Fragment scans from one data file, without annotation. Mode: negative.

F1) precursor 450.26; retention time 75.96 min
m/z	253.21	254.22
abundance	100	17

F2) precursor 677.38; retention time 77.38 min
m/z	235.11	305.13	397.17	398.20	415.19
abundance	6	6	100	8	33

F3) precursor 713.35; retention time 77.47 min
m/z	305.16	397.17	398.29	415.24	416.27	677.22	678.28
abundance	4	100	11	29	4	39	10

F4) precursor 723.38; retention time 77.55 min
m/z	397.25	677.27
abundance	8	100

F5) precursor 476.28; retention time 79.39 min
m/z	279.26
abundance	100

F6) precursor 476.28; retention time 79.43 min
m/z	279.23
abundance	100

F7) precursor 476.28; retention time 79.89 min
m/z	279.24
abundance	100

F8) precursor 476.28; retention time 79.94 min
m/z	279.24
abundance	100

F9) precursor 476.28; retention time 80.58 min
m/z	279.24
abundance	100

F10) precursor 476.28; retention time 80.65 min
m/z	279.25
abundance	100

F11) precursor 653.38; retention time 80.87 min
m/z	235.17	305.13	397.21	415.22
abundance	6	7	100	33

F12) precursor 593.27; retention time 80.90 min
m/z	223.03	241.10	277.30	315.09	316.13	333.20
abundance	25	52	25	100	7	10

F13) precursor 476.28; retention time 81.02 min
m/z	279.23
abundance	100

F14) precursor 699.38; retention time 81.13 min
m/z	397.18	653.22
abundance	7	100

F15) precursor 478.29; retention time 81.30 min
m/z	253.24
abundance	100

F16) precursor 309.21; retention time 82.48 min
m/z	209.19	291.24
abundance	23	100

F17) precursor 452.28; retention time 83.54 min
m/z	255.24
abundance	100

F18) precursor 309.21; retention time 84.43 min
m/z	209.17	291.24
abundance	47	100

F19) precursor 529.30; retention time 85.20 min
m/z	249.09	267.18	279.27	511.33
abundance	22	24	100	19

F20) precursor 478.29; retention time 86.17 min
m/z	281.27
abundance	100

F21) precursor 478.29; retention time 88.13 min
m/z	281.27
abundance	100

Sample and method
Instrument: LTQ-FT
